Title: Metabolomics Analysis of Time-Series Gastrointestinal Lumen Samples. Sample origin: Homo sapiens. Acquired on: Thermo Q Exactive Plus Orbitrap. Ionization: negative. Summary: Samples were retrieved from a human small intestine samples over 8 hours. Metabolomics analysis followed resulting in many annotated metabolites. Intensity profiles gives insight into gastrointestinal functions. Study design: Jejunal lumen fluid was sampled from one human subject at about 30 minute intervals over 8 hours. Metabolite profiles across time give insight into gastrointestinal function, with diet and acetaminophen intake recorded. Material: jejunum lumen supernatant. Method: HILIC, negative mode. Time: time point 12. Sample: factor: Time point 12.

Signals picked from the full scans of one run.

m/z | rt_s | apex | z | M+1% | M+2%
337.0919 | 410 | 3.0e5 | 1 | 15 | -
402.1211 | 410 | 2.1e5 | - | - | -
500.2771 | 410 | 2.0e5 | 1 | 27 | 29
509.2394 | 410 | 1.9e5 | 1 | 25 | -
484.2819 | 410 | 1.8e5 | 1 | 40 | 36
309.0850 | 410 | 1.5e5 | 1 | 16 | 22
515.1178 | 410 | 1.3e5 | 1 | 28 | -
353.0870 | 410 | 1.3e5 | - | - | -
170.8318 | 410 | 1.0e5 | - | - | -
403.0790 | 410 | 1.0e5 | - | - | -
150.8851 | 410 | 9.6e4 | - | - | -
273.0375 | 410 | 9.2e4 | - | - | -
140.0086 | 410 | 8.4e4 | - | - | -
366.1447 | 410 | 8.4e4 | - | - | -
152.8822 | 410 | 8.3e4 | - | - | -
116.0023 | 410 | 8.1e4 | - | - | -
173.0441 | 410 | 7.8e4 | - | - | -
153.8671 | 410 | 6.2e5 | - | - | -
511.2901 | 410 | 5.9e5 | 1 | 25 | -
164.8379 | 410 | 5.1e5 | - | - | -
210.9301 | 410 | 4.2e5 | - | - | -
134.8635 | 410 | 3.9e5 | - | - | -
155.8641 | 410 | 3.8e5 | - | - | -
100.9320 | 410 | 3.6e5 | - | - | -
166.8341 | 410 | 2.4e5 | - | - | -
96.9680 | 410 | 1.0e5 | - | - | -
582.2940 | 410 | 9.5e4 | - | - | -
288.9076 | 410 | 9.1e4 | - | - | -
154.8672 | 410 | 7.9e4 | - | - | -
72.9415 | 410 | 2.4e5 | - | - | -
286.9110 | 410 | 1.3e5 | - | - | -
290.6432 | 410 | 1.2e5 | - | - | -
209.9330 | 410 | 1.0e5 | - | - | -
312.9073 | 410 | 8.1e4 | 1 | 27 | 53
70.9445 | 411 | 2.7e5 | - | - | -
100.9322 | 411 | 2.6e5 | - | - | -
370.1527 | 411 | 8.7e4 | 1 | 17 | 34
334.1763 | 411 | 1.4e5 | 1 | 18 | 17
293.1498 | 412 | 4.7e5 | 1 | 16 | 2
480.2952 | 412 | 2.0e5 | 1 | 29 | 7
363.1638 | 412 | 1.3e5 | 2 | 42 | -
329.1262 | 412 | 1.0e5 | 1 | 16 | 30
80.9733 | 413 | 5.0e5 | - | - | -
82.9703 | 413 | 2.3e5 | - | - | -
72.9415 | 413 | 2.1e5 | - | - | -
82.9525 | 413 | 1.3e5 | - | - | -
132.9219 | 413 | 9.8e4 | - | - | -
198.9529 | 413 | 1.2e5 | - | - | -
314.6431 | 413 | 2.8e5 | 2 | 31 | -
136.8901 | 413 | 2.8e5 | - | - | -
72.9415 | 413 | 2.6e5 | - | - | -
254.0661 | 413 | 2.2e5 | 1 | 13 | -
172.9565 | 413 | 2.0e5 | - | - | -
330.9178 | 413 | 1.4e5 | - | - | -
236.9285 | 413 | 1.1e5 | - | - | -
135.8932 | 413 | 1.0e5 | - | - | -
191.8150 | 413 | 8.2e4 | - | - | -
84.9496 | 413 | 7.6e4 | - | - | -
210.9301 | 414 | 4.9e5 | - | - | -
70.9445 | 414 | 3.1e5 | - | - | -
82.9526 | 414 | 2.2e5 | - | - | -
286.9110 | 414 | 1.4e5 | - | - | -
209.9329 | 414 | 1.1e5 | - | - | -
194.9045 | 414 | 9.6e4 | - | - | -
312.9073 | 414 | 8.3e4 | - | - | -
448.3054 | 414 | 6.3e5 | 1 | 30 | 5
153.8670 | 414 | 6.2e5 | - | - | -
164.8378 | 414 | 4.5e5 | - | - | -
155.8641 | 414 | 4.2e5 | - | - | -
191.0547 | 414 | 3.8e5 | - | - | -
161.8408 | 414 | 2.4e5 | - | - | -
567.3157 | 414 | 2.3e5 | 1 | 27 | -
166.8339 | 414 | 2.2e5 | - | - | -
503.1908 | 414 | 2.1e5 | 1 | 30 | -
307.0284 | 414 | 2.1e5 | - | - | -
159.8436 | 414 | 1.8e5 | 1 | 11 | -
521.3216 | 414 | 1.7e5 | 1 | 29 | -
513.2325 | 414 | 1.4e5 | - | - | -
435.2366 | 414 | 1.1e5 | 1 | 23 | 40
168.8308 | 414 | 1.0e5 | - | - | -
288.9075 | 414 | 1.0e5 | - | - | -
599.0332 | 414 | 9.7e4 | - | - | -
212.9263 | 414 | 7.7e4 | - | - | -
154.8672 | 414 | 7.6e4 | - | - | -
381.0485 | 415 | 6.2e5 | 1 | 15 | -
495.2221 | 415 | 5.1e5 | 1 | 28 | -
298.1398 | 415 | 4.7e5 | 1 | 13 | -
507.1605 | 415 | 2.2e5 | 1 | 29 | -
353.0868 | 415 | 1.8e5 | 1 | 16 | -
136.8615 | 415 | 1.6e5 | - | - | -
484.2819 | 415 | 1.6e5 | 1 | 29 | 25
337.0919 | 415 | 1.5e5 | 1 | 18 | -
505.1812 | 415 | 1.5e5 | - | - | -
615.0645 | 415 | 1.5e5 | - | - | -
500.2770 | 415 | 1.5e5 | 1 | 28 | 27
96.9205 | 415 | 1.3e5 | - | - | -
627.3735 | 415 | 1.3e5 | - | - | -
169.8325 | 415 | 1.3e5 | - | - | -
580.3110 | 415 | 1.3e5 | - | - | -
515.1180 | 415 | 9.2e4 | 1 | 33 | -
525.2691 | 415 | 2.6e5 | 1 | 33 | -
70.9445 | 415 | 2.2e5 | - | - | -
253.8258 | 415 | 2.1e5 | - | - | -
391.1974 | 415 | 1.9e5 | 1 | 18 | -
364.1868 | 415 | 1.7e5 | 1 | 19 | -
297.8680 | 415 | 1.4e5 | - | - | -
213.8785 | 415 | 1.3e5 | - | - | -
167.8354 | 415 | 1.1e5 | - | - | -
119.9059 | 415 | 9.1e4 | - | - | -
484.1365 | 415 | 8.6e4 | - | - | -
171.8299 | 415 | 8.5e4 | - | - | -
207.8355 | 416 | 5.6e5 | - | - | -
205.8384 | 416 | 5.4e5 | - | - | -
209.8326 | 416 | 1.7e5 | - | - | -
174.8381 | 416 | 1.9e5 | - | - | -
172.8410 | 416 | 1.9e5 | - | - | -
177.9116 | 416 | 1.6e5 | - | - | -
179.8390 | 416 | 1.5e5 | - | - | -
181.8361 | 416 | 1.5e5 | - | - | -
223.8988 | 416 | 1.3e5 | - | - | -
125.8715 | 416 | 1.1e5 | - | - | -
116.0023 | 416 | 1.0e5 | - | - | -
150.8850 | 416 | 8.5e4 | - | - | -
132.8663 | 416 | 4.5e5 | - | - | -
221.9017 | 416 | 4.3e5 | - | - | -
193.8143 | 416 | 3.5e5 | - | - | -
158.8452 | 416 | 2.6e5 | - | - | -
261.8122 | 416 | 1.6e5 | - | - | -
369.1766 | 416 | 1.0e5 | 1 | 21 | -
116.9269 | 417 | 2.3e5 | - | - | -
134.8931 | 417 | 4.8e5 | - | - | -
258.8180 | 417 | 2.2e5 | 1 | 14 | 36
261.8915 | 417 | 2.0e5 | - | - | -
299.8650 | 417 | 1.2e5 | - | - | -
219.8442 | 418 | 2.4e5 | - | - | -
256.8210 | 418 | 2.3e5 | - | - | -
610.3580 | 418 | 1.8e5 | 1 | 32 | -
221.8412 | 418 | 1.5e5 | - | - | -
263.8885 | 418 | 1.4e5 | - | - | -
530.2776 | 418 | 1.4e5 | 1 | 35 | -
261.0403 | 418 | 1.6e5 | - | - | -
138.0181 | 418 | 7.6e4 | - | - | -
182.0305 | 419 | 5.9e5 | 1 | 6 | -
211.1316 | 419 | 4.4e5 | 1 | 9 | -
291.0856 | 419 | 3.9e5 | 1 | 9 | 35
342.1658 | 419 | 2.0e5 | 1 | 19 | -
525.2690 | 419 | 1.9e5 | 1 | 32 | -
439.1595 | 419 | 1.8e5 | 1 | 20 | -
210.1253 | 419 | 1.2e5 | - | - | -
489.1515 | 419 | 9.1e4 | - | - | -
378.1424 | 419 | 8.6e4 | - | - | -
139.0245 | 419 | 8.2e4 | - | - | -
334.1165 | 419 | 3.7e5 | 1 | 12 | 28
286.1142 | 419 | 2.6e5 | 2 | 29 | -
298.1398 | 419 | 2.2e5 | 1 | 12 | -
271.0814 | 419 | 8.5e4 | 1 | 16 | -
173.0028 | 419 | 8.0e4 | - | - | -
123.9005 | 419 | 7.9e4 | - | - | -
191.0184 | 420 | 2.1e5 | - | - | -
245.1133 | 420 | 1.2e5 | - | - | -
232.9301 | 420 | 1.4e5 | 1 | 18 | -
357.2132 | 420 | 1.4e5 | 1 | 17 | -
61.9868 | 420 | 1.3e5 | - | - | -
393.1896 | 420 | 8.9e4 | 1 | 22 | 34
100.9320 | 420 | 3.8e5 | - | - | -
116.9269 | 420 | 2.9e5 | - | - | -
170.8317 | 420 | 1.2e5 | - | - | -
229.9361 | 420 | 7.7e4 | - | - | -
366.1788 | 421 | 4.8e5 | 1 | 15 | 31
172.1205 | 421 | 4.7e5 | 1 | 8 | -
187.9405 | 421 | 4.2e5 | - | - | -
115.9191 | 421 | 1.7e5 | - | - | -
344.2180 | 421 | 1.5e5 | 1 | 16 | -
507.1605 | 421 | 9.4e4 | 1 | 27 | -
102.9552 | 421 | 9.2e4 | - | - | -
168.8347 | 421 | 8.5e4 | - | - | -
269.0537 | 421 | 2.7e5 | 1 | 7 | 26
108.9003 | 421 | 1.8e5 | - | - | -
309.0849 | 421 | 1.7e5 | - | - | -
553.1007 | 421 | 1.3e5 | 1 | 24 | -
110.8973 | 421 | 1.1e5 | - | - | -
116.0238 | 421 | 1.1e5 | 1 | 8 | -
89.0228 | 422 | 4.3e5 | - | - | -
112.9840 | 422 | 3.3e5 | 1 | 3 | -
208.9334 | 422 | 1.4e5 | - | - | -
172.9565 | 422 | 1.1e5 | - | - | -
87.0072 | 422 | 1.1e5 | - | - | -
118.9292 | 422 | 1.9e5 | - | - | -
233.0768 | 422 | 1.1e5 | - | - | -
248.0320 | 422 | 9.8e4 | 1 | 11 | -
255.1089 | 422 | 9.4e4 | 1 | 12 | -
286.8525 | 422 | 8.1e4 | - | - | -
130.9561 | 423 | 2.1e5 | - | - | -
296.8812 | 424 | 5.9e5 | 1 | 5 | 21
380.8424 | 424 | 4.4e5 | 1 | 6 | 30
464.8034 | 424 | 2.6e5 | 1 | 6 | 38
548.7649 | 424 | 2.1e5 | 1 | 7 | 48
212.9196 | 424 | 1.7e5 | 1 | 4 | 14
632.7262 | 424 | 1.2e5 | 1 | 9 | 46
116.0238 | 424 | 9.0e4 | - | - | -
116.0238 | 425 | 9.4e4 | - | - | -
112.9840 | 426 | 2.3e5 | - | - | -
214.0474 | 427 | 3.1e5 | 1 | 8 | 8
89.0228 | 427 | 4.3e5 | - | - | -
299.1367 | 427 | 9.4e4 | 1 | 15 | -
247.1112 | 427 | 2.9e5 | 1 | 10 | 5
100.9320 | 427 | 1.7e5 | - | - | -
198.0734 | 427 | 8.8e4 | 1 | 9 | -
601.3553 | 427 | 1.2e5 | 1 | 29 | 6
75.0072 | 428 | 1.6e5 | - | - | -
165.0210 | 428 | 1.3e5 | - | - | -
357.2132 | 428 | 9.2e4 | 1 | 22 | -
89.0228 | 428 | 4.9e5 | - | - | -
140.1485 | 428 | 3.5e5 | 1 | 7 | -
197.0653 | 428 | 2.6e5 | 1 | 7 | -
243.0612 | 428 | 2.2e5 | 1 | 8 | -
141.0177 | 429 | 4.0e5 | 1 | 7 | -
118.9292 | 429 | 1.8e5 | - | - | -
156.0512 | 429 | 1.3e5 | 1 | 5 | -
283.0661 | 429 | 9.3e4 | - | - | -
97.0279 | 429 | 9.3e4 | - | - | -
219.0498 | 429 | 8.6e4 | - | - | -
300.1919 | 429 | 8.2e4 | 1 | 16 | -
99.0071 | 429 | 8.1e4 | - | - | -
182.0306 | 429 | 1.5e5 | 1 | 7 | -
112.9840 | 429 | 4.5e5 | - | - | -
89.0228 | 430 | 5.2e5 | - | - | -
352.1027 | 430 | 3.8e5 | 1 | 19 | 3
187.0365 | 430 | 3.1e5 | 1 | 6 | 34
100.9320 | 430 | 2.9e5 | - | - | -
367.1022 | 430 | 2.1e5 | 1 | 19 | -
115.9191 | 430 | 1.9e5 | - | - | -
75.0072 | 430 | 1.8e5 | - | - | -
87.0072 | 430 | 1.2e5 | - | - | -
132.8663 | 430 | 3.3e5 | - | - | -
116.9269 | 430 | 2.7e5 | - | - | -
403.0657 | 431 | 1.7e5 | 1 | 23 | -
134.8636 | 431 | 2.5e5 | - | - | -
160.8405 | 431 | 2.2e5 | - | - | -
486.2919 | 431 | 1.9e5 | 1 | 24 | 3
522.2685 | 431 | 1.7e5 | 1 | 21 | 31
129.0178 | 431 | 8.7e4 | - | - | -
116.9269 | 431 | 3.5e5 | - | - | -
100.9320 | 431 | 3.3e5 | - | - | -
439.1773 | 432 | 2.1e5 | 1 | 20 | 37
403.2007 | 432 | 1.6e5 | 1 | 17 | -
227.1390 | 432 | 1.8e5 | 1 | 14 | -
541.2640 | 433 | 2.3e5 | 1 | 30 | 8
75.0072 | 433 | 2.0e5 | - | - | -
87.0072 | 433 | 1.1e5 | - | - | -
330.0279 | 433 | 2.0e5 | 1 | 12 | 4
293.1498 | 433 | 1.1e5 | - | - | -
480.2953 | 433 | 1.1e5 | 1 | 25 | -
116.0238 | 433 | 1.0e5 | 1 | 9 | -
98.9703 | 433 | 8.0e4 | - | - | -
89.0228 | 433 | 4.8e5 | - | - | -
115.9191 | 433 | 2.8e5 | - | - | -
160.8405 | 434 | 5.4e5 | 1 | 4 | -
112.9840 | 434 | 5.5e5 | - | - | -
100.9320 | 434 | 3.8e5 | - | - | -
116.9269 | 434 | 5.1e5 | - | - | -
132.8663 | 434 | 3.5e5 | - | - | -
136.8616 | 434 | 1.0e5 | - | - | -
160.8405 | 434 | 5.7e5 | - | - | -
286.1763 | 434 | 9.3e4 | 1 | 14 | -
170.8318 | 435 | 2.0e5 | - | - | -
112.9840 | 435 | 5.8e5 | - | - | -
89.0228 | 435 | 4.6e5 | - | - | -
75.0072 | 435 | 1.9e5 | - | - | -
172.8287 | 435 | 1.1e5 | - | - | -
160.8405 | 435 | 5.5e5 | - | - | -
132.8663 | 435 | 3.4e5 | - | - | -
110.0232 | 435 | 1.7e5 | 1 | 7 | -
168.8348 | 435 | 1.3e5 | - | - | -
162.8376 | 436 | 5.7e5 | 1 | 3 | 31
116.9269 | 436 | 5.0e5 | - | - | -
213.8786 | 436 | 1.0e5 | - | - | -
327.6508 | 436 | 2.0e5 | 2 | 34 | -
87.0072 | 436 | 1.2e5 | - | - | -
75.0072 | 437 | 2.1e5 | - | - | -
377.1818 | 437 | 9.8e4 | 1 | 21 | -
221.9017 | 437 | 7.9e4 | - | - | -
254.0661 | 438 | 1.1e5 | 1 | 15 | -
115.9191 | 438 | 2.6e5 | - | - | -
133.0126 | 438 | 7.9e4 | - | - | -
75.0072 | 438 | 2.0e5 | - | - | -
229.9362 | 438 | 8.9e4 | - | - | -
191.0548 | 438 | 4.0e5 | 1 | 8 | -
232.9309 | 438 | 1.9e5 | 1 | 19 | -
82.9526 | 438 | 1.8e5 | - | - | -
100.9320 | 439 | 4.3e5 | - | - | -
191.0184 | 439 | 1.1e5 | - | - | -
116.9269 | 439 | 5.8e5 | - | - | -
187.9405 | 439 | 5.6e5 | - | - | -
289.0687 | 439 | 3.4e5 | 1 | 10 | 30
61.9868 | 439 | 3.3e5 | - | - | -
130.0858 | 439 | 2.5e5 | - | - | -
363.1187 | 439 | 2.0e5 | 1 | 19 | -
256.0584 | 439 | 2.0e5 | 1 | 9 | 31
599.1064 | 439 | 9.3e4 | 1 | 27 | -
299.0973 | 439 | 8.2e4 | 1 | 12 | -
335.0528 | 439 | 1.1e5 | 1 | 12 | 30
140.1485 | 439 | 1.0e5 | - | - | -
89.0228 | 439 | 4.9e5 | - | - | -
116.0238 | 439 | 1.0e5 | - | - | -
115.9191 | 440 | 2.5e5 | - | - | -
100.9320 | 440 | 4.1e5 | - | - | -
115.9191 | 441 | 2.9e5 | - | - | -
87.0072 | 441 | 1.2e5 | - | - | -
257.0425 | 441 | 9.1e4 | 1 | 11 | 34
94.9790 | 441 | 8.6e4 | - | - | -
75.0072 | 441 | 2.3e5 | 1 | 3 | -
98.9703 | 441 | 1.0e5 | - | - | -
511.1078 | 442 | 9.0e4 | 1 | 28 | -
132.8663 | 442 | 2.7e5 | - | - | -
116.0238 | 442 | 1.0e5 | - | - | -
328.1504 | 443 | 1.3e5 | 1 | 16 | -
394.1971 | 443 | 1.1e5 | 1 | 20 | -
247.1112 | 443 | 9.5e4 | 1 | 11 | -
89.0228 | 443 | 5.2e5 | - | - | -
222.0972 | 443 | 4.7e5 | 1 | 10 | -
100.9320 | 443 | 4.5e5 | - | - | -
75.0072 | 443 | 2.2e5 | - | - | -
87.0072 | 443 | 1.3e5 | - | - | -
271.0815 | 443 | 1.2e5 | 1 | 14 | -
268.1030 | 443 | 1.0e5 | 1 | 10 | -
285.0930 | 443 | 8.3e4 | - | - | -
235.1078 | 444 | 2.1e5 | 1 | 15 | -
144.9219 | 444 | 1.4e5 | - | - | -
131.0334 | 444 | 8.8e4 | - | - | -
189.0391 | 444 | 6.0e5 | 1 | 7 | 1
279.1341 | 444 | 4.1e5 | 1 | 14 | -
115.9191 | 444 | 2.7e5 | - | - | -
116.9269 | 444 | 5.6e5 | - | - | -
401.2393 | 444 | 1.2e5 | 1 | 22 | -
116.0238 | 444 | 1.2e5 | - | - | -
387.2238 | 444 | 8.2e4 | 1 | 19 | -
100.9320 | 444 | 4.5e5 | - | - | -
132.8663 | 444 | 2.8e5 | - | - | -
82.9526 | 444 | 1.6e5 | - | - | -
96.9585 | 444 | 8.1e4 | - | - | -
229.0707 | 445 | 1.1e5 | 1 | 11 | -
98.9704 | 445 | 1.2e5 | - | - | -
100.9320 | 445 | 4.2e5 | - | - | -
102.9552 | 446 | 1.8e5 | - | - | -
82.9526 | 446 | 1.5e5 | - | - | -
216.0174 | 446 | 9.1e4 | 2 | 21 | -
433.0433 | 446 | 8.2e4 | 1 | 17 | -
132.8663 | 446 | 2.9e5 | - | - | -
115.9191 | 446 | 2.7e5 | - | - | -
131.0334 | 446 | 1.1e5 | - | - | -
89.0228 | 447 | 4.8e5 | - | - | -
75.0072 | 447 | 2.3e5 | - | - | -
116.9270 | 447 | 5.5e5 | - | - | -
115.9191 | 447 | 3.1e5 | - | - | -
210.9302 | 447 | 3.0e5 | - | - | -
61.9868 | 447 | 2.9e5 | - | - | -
132.8663 | 447 | 2.9e5 | - | - | -
102.9552 | 447 | 2.0e5 | - | - | -
98.9704 | 447 | 1.4e5 | - | - | -
286.9110 | 447 | 1.2e5 | - | - | -
190.9271 | 447 | 8.3e4 | - | - | -
116.9269 | 448 | 4.6e5 | - | - | -
132.8663 | 448 | 2.8e5 | - | - | -
100.9320 | 448 | 3.9e5 | - | - | -
294.0935 | 448 | 2.3e5 | 2 | 29 | -
589.1948 | 448 | 1.2e5 | 1 | 28 | -
330.2024 | 448 | 8.9e4 | 1 | 19 | -
115.9191 | 449 | 2.6e5 | - | - | -
116.9269 | 450 | 4.6e5 | - | - | -
215.1389 | 450 | 3.8e5 | 1 | 12 | -
102.9552 | 450 | 2.1e5 | - | - | -
232.9237 | 450 | 1.6e5 | - | - | -
116.0238 | 450 | 1.1e5 | - | - | -
133.0491 | 450 | 9.5e4 | - | - | -
194.9045 | 450 | 8.9e4 | - | - | -
96.0188 | 450 | 8.3e4 | - | - | -
104.9523 | 450 | 7.9e4 | - | - | -
250.9806 | 450 | 7.5e4 | - | - | -
115.9191 | 451 | 2.7e5 | - | - | -
98.9704 | 451 | 1.6e5 | - | - | -
100.9320 | 451 | 4.3e5 | - | - | -
102.9553 | 451 | 1.9e5 | - | - | -
75.0072 | 452 | 2.7e5 | - | - | -
87.0072 | 452 | 1.4e5 | - | - | -
274.1189 | 452 | 8.9e4 | 1 | 18 | -
148.0422 | 452 | 1.2e5 | - | - | -
156.0924 | 453 | 8.6e4 | - | - | -
89.0228 | 453 | 5.7e5 | - | - | -
116.9269 | 454 | 3.8e5 | - | - | -
115.9191 | 454 | 2.8e5 | - | - | -
102.9552 | 454 | 1.9e5 | - | - | -
218.9622 | 454 | 1.7e5 | - | - | -
160.0600 | 454 | 1.6e5 | - | - | -
156.0512 | 454 | 1.6e5 | - | - | -
87.0072 | 454 | 1.3e5 | - | - | -
273.0375 | 454 | 1.2e5 | 1 | 10 | 31
96.0187 | 454 | 9.1e4 | - | - | -
133.0491 | 454 | 1.3e5 | - | - | -
82.9526 | 454 | 1.2e5 | - | - | -
